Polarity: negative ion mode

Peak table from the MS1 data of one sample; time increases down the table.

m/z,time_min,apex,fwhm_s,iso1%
123.904,8.35,8.4e0,6,-
118.994,8.35,4.1e0,4,-
177.861,8.35,2.0e0,5,-
102.950,8.36,2.7e1,4,-
103.921,8.36,1.4e1,14,-
143.864,8.36,5.1e0,6,-
125.872,8.37,3.0e1,6,-
178.982,8.37,1.1e1,5,-
287.781,8.37,4.1e0,4,-
183.016,8.38,1.5e1,10,-
243.804,8.38,2.0e0,4,-
120.902,8.38,2.0e0,6,-
126.928,8.40,3.0e0,6,-
1059.795,8.40,2.0e0,4,-
162.985,8.41,1.5e1,19,-
617.301,8.41,2.0e0,4,-
127.871,8.41,2.2e1,13,-
173.874,8.42,1.5e1,9,-
172.828,8.42,7.1e0,4,-
171.906,8.42,4.1e0,5,-
180.977,8.42,4.1e0,4,-
187.972,8.42,4.1e0,7,-
100.935,8.43,2.3e1,4,-
218.869,8.43,1.1e1,2,-
195.812,8.43,9.1e0,4,-
118.996,8.43,6.7e0,4,-
171.878,8.43,6.3e0,6,-
216.868,8.43,6.1e0,5,-
189.857,8.43,5.1e0,4,-
205.844,8.44,9.1e0,3,-
157.864,8.44,8.7e0,4,-
127.935,8.44,4.1e0,6,-
191.853,8.44,2.0e0,5,-
134.987,8.45,1.2e1,7,-
135.903,8.45,1.2e1,4,-
101.943,8.45,1.0e1,5,-
128.881,8.46,5.1e0,4,-
169.902,8.46,5.1e0,4,-
544.743,8.46,3.0e0,4,-
552.234,8.46,3.0e0,4,-
202.926,8.46,2.0e0,5,-
144.926,8.47,1.2e1,4,-
557.301,8.47,3.0e0,5,-
100.931,8.48,2.3e1,6,-
145.930,8.48,1.1e1,3,-
114.939,8.48,1.1e1,3,-
218.862,8.48,8.1e0,4,-
117.928,8.49,2.1e1,11,-
188.849,8.49,4.1e0,6,-
594.675,8.49,3.0e0,5,-
137.012,8.50,3.1e1,9,-
162.831,8.50,7.7e0,6,-
187.972,8.50,4.1e0,7,-
207.841,8.51,9.0e0,8,-
123.907,8.51,7.9e0,3,-
1041.636,8.51,2.0e0,5,-
134.894,8.52,2.1e1,9,-
162.930,8.52,6.1e0,4,-
103.924,8.53,1.8e1,3,-
135.897,8.53,8.3e0,4,-
425.741,8.53,2.0e0,3,-
118.999,8.54,7.1e0,3,-
216.864,8.54,7.1e0,3,-
209.841,8.55,8.1e0,3,-
155.863,8.55,8.1e0,5,-
141.872,8.56,1.0e1,3,-
159.871,8.56,9.7e0,3,-
405.258,8.56,8.0e0,5,-
196.869,8.56,4.1e0,7,-
125.877,8.57,3.2e1,13,-
136.869,8.57,5.0e0,3,-
127.874,8.57,2.1e1,10,-
143.870,8.57,6.1e0,4,-
150.919,8.57,4.1e0,5,-
183.011,8.58,1.7e1,6,-
143.860,8.58,5.1e0,9,-
648.133,8.58,3.0e0,3,-
132.897,8.58,2.0e0,7,-
162.840,8.59,1.5e1,5,-
199.866,8.59,1.0e1,4,-
134.984,8.59,8.5e0,9,-
135.903,8.59,8.0e0,8,-
129.873,8.60,5.1e0,6,-
128.877,8.60,5.1e0,5,-
163.911,8.60,2.0e0,4,-
100.932,8.62,2.2e1,12,-
160.846,8.62,1.3e1,5,-
163.864,8.62,7.1e0,5,-
123.903,8.62,5.7e0,4,-
206.973,8.63,1.5e1,6,-
173.887,8.63,8.2e0,5,-
217.865,8.63,7.1e0,8,-
343.213,8.63,2.0e0,3,-
100.936,8.63,2.1e1,6,-
125.929,8.63,1.1e1,5,-
143.986,8.64,5.1e0,4,-
146.944,8.65,1.3e1,7,-
216.849,8.65,7.1e0,4,-
171.880,8.65,4.1e0,6,-
879.494,8.66,3.0e0,4,-
